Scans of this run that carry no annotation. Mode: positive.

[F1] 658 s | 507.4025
       Mass Abundance %
=======================
   339.2910         100
   505.3446          87
   507.4091          99

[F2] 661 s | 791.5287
       Mass Abundance %
=======================
   184.0737          44
   337.2730           8
   363.2902           5
   535.2902          11
   536.2859           6
   649.5194          24
   788.5840           8
   789.5491          10
   791.5314         100

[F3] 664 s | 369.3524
       Mass Abundance %
=======================
    95.0848          35
   109.1006          40
   119.0846          27
   133.1011          23
   135.1158          44
   147.1165         100
   149.1320          27
   161.1317          65
   175.1471          31
   369.3527          51

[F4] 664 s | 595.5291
       Mass Abundance %
=======================
   109.1016           6
   135.1151           8
   239.2394           6
   313.2748          92
   314.2789          14
   339.2905         100
   340.2944          17
   493.4277           8
   577.5209          32
   578.5246          14

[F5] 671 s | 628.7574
       Mass Abundance %
=======================
   313.2726          12
   314.2793           4
   319.2214          17
   355.2823          15
   375.2518          13
   381.3018           6
   389.2514           5
   438.7930           5
   621.4150           6
   628.7590         100

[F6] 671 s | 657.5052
       Mass Abundance %
=======================
   319.2256           7
   375.2475           6
   654.4352           3
   657.5082         100

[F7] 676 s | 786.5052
       Mass Abundance %
=======================
   120.9658          30
   164.0088          65
   184.0749          33
   623.5018          40
   624.5067          15
   645.4865          96
   646.4921          57
   743.4633          80
   744.4670          33
   786.5065         100

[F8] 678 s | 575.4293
       Mass Abundance %
=======================
    99.0788           3
   271.1911          12
   293.1706           7
   437.3620          11
   438.3683           3
   439.3790           3
   459.3461           8
   460.3472           4
   465.3954           5
   575.4303         100

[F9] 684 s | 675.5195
       Mass Abundance %
=======================
   291.1947           5
   319.2247           7
   355.2837           4
   585.4547           9
   587.4744           4
   673.5019         100
   675.5161          75

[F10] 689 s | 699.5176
       Mass Abundance %
=======================
   291.1887          11
   317.2110           7
   383.3146           6
   561.4510          11
   562.4429           6
   611.4681           9
   696.8037           9
   697.1391          18
   697.4693          13
   699.5181         100

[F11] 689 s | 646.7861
       Mass Abundance %
=======================
   117.0901         100
   380.2486          62
   389.2559          89
   447.2932          69
   493.4278          66
   505.3308          71
   506.3330          58
   515.4120          76
   621.4282          76
   643.4280          63

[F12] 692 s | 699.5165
       Mass Abundance %
=======================
   261.2227           6
   317.2071          10
   383.3151          12
   443.2735          11
   563.4248           9
   611.4664           9
   696.8034          19
   697.1401          27
   697.4731          11
   699.5164         100

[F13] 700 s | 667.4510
       Mass Abundance %
=======================
   117.0919           3
   175.1338           5
   383.3260           4
   397.2950           4
   409.2676           4
   447.2976           4
   549.4912           4
   565.4852           8
   621.4198           5
   667.4509         100

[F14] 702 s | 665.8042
       Mass Abundance %
=======================
   379.2348          59
   409.2669          68
   447.2930         100
   467.3082          74
   496.3338          74
   563.3787          64
   621.4156          66
   652.1102          57
   662.4999          66
   663.5061          82

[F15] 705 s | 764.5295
       Mass Abundance %
=======================
   131.0878           4
   313.2724          11
   354.2809           6
   621.4818           5
   623.5054         100
   624.5072          47
   625.5072          12
   762.5068           8

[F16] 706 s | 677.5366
       Mass Abundance %
=======================
   421.2894          11
   495.2653          26
   496.2718           9
   551.3292          26
   607.3921          27
   608.3967          12
   663.4532          23
   664.4633          10
   675.5145          58
   677.5339         100

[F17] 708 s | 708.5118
       Mass Abundance %
=======================
   439.2047          10
   495.2664          63
   496.2675          19
   551.3288          92
   552.3318          30
   607.3922         100
   608.3940          40
   663.4539          91
   664.4570          47
   665.4628          12

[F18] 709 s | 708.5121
       Mass Abundance %
=======================
   439.2023          12
   495.2651          63
   496.2691          23
   551.3300         100
   552.3326          36
   607.3900          99
   608.3942          42
   663.4543          92
   664.4600          44
   665.4617          10

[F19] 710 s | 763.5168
       Mass Abundance %
=======================
   101.0704         100
   102.0731           6
   623.5047          41
   624.5078          12
   625.5074           4

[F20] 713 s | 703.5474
       Mass Abundance %
=======================
   319.2220          11
   321.2395           6
   383.3153           7
   445.2900           8
   447.3135           6
   613.4818           7
   615.4944           7
   701.5338          75
   701.8119           9
   703.5483         100

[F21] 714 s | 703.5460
       Mass Abundance %
=======================
   293.2083           8
   319.2240          13
   320.2216           4
   321.2414           7
   383.3186           8
   419.2795           4
   613.4773           4
   701.5339          86
   701.8181          10
   703.5488         100

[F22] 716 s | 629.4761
       Mass Abundance %
=======================
   183.1736           5
   327.2544          14
   349.2342           4
   407.3194           9
   429.2961           7
   519.4421          14
   520.4493           6
   541.4223           4
   542.4290           4
   629.4775         100

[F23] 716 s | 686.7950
       Mass Abundance %
=======================
    99.0782           3
   157.1245           3
   321.2374           3
   380.2440           3
   467.3127           5
   615.4878           4
   621.4244           3
   629.4822           3
   670.7740           4
   686.7959         100

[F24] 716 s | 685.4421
       Mass Abundance %
=======================
   447.2892           5
   466.3044           5
   467.3116          13
   481.3049           6
   496.3277           5
   505.3348           9
   533.3325           5
   615.4982          10
   621.4108           5
   685.4346         100

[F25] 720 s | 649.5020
       Mass Abundance %
=======================
   155.0678           7
   183.1766           5
   327.2570           5
   393.2636           4
   449.3244           5
   495.4384          18
   496.4442          12
   517.4252          12
   647.4147           5
   649.5004         100

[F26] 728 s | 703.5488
       Mass Abundance %
=======================
   293.2100           8
   321.2423           9
   411.3448           3
   447.3035           5
   587.4739           4
   641.5132           4
   701.5338          14
   703.5476         100

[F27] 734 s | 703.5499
       Mass Abundance %
=======================
   293.2115           5
   321.2392          14
   383.3191           6
   411.3541           4
   447.3087           5
   449.3287           4
   615.4950           4
   617.5114           4
   701.5309          11
   703.5493         100

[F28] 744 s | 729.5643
       Mass Abundance %
=======================
   184.0709           5
   319.2242          15
   321.2458           6
   409.3346           8
   411.3454           4
   641.5140           5
   642.5189           3
   727.4446           4
   727.9710           4
   729.5636         100

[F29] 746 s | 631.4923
       Mass Abundance %
=======================
   135.1136           3
   155.1460           4
   327.2552          13
   328.2594           3
   349.2338           6
   437.3626           9
   493.4289          10
   494.4273           8
   515.4123           5
   631.4930         100

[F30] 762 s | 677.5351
       Mass Abundance %
=======================
   155.0704           9
   327.2523           5
   421.2969           7
   523.4764          20
   524.4730          11
   545.4553          13
   675.5095           5
   677.5335         100

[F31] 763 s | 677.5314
       Mass Abundance %
=======================
   155.0660           9
   327.2582           7
   355.2849           6
   421.2920           9
   449.3270          10
   523.4739          15
   524.4694           4
   545.4571          11
   675.5192           5
   677.5306         100

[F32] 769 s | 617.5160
       Mass Abundance %
=======================
   339.2945          22
   477.9796          11
   540.0103          27
   617.5162         100

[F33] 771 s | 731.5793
       Mass Abundance %
=======================
   321.2368          12
   411.3408           5
   615.4971          13
   728.4744           5
   729.5550           6
   731.5795         100

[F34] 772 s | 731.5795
       Mass Abundance %
=======================
   293.2050           5
   321.2377          14
   475.3477           5
   559.4341           5
   615.5020          10
   727.9803          10
   728.4835           4
   729.5561          11
   731.5809         100

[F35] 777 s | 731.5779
       Mass Abundance %
=======================
   321.2423          16
   411.3479           8
   433.3259           2
   447.3096           7
   475.3439           3
   615.4868           3
   643.5261           5
   728.4845           3
   729.5634          11
   731.5811         100

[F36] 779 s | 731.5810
       Mass Abundance %
=======================
   321.2388          11
   323.2537           4
   411.3416           5
   447.3112           6
   475.3429           4
   616.4977           3
   727.9773           6
   728.4672           3
   729.5626          18
   731.5836         100

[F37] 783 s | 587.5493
       Mass Abundance %
=======================
   587.4061           1
   587.5495         100

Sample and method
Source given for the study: food metagenome
Acquired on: maXis
Extract: ethanol-water
Method: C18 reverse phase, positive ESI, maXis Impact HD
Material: food
Project: GFOP - Food - Plate1-26;28
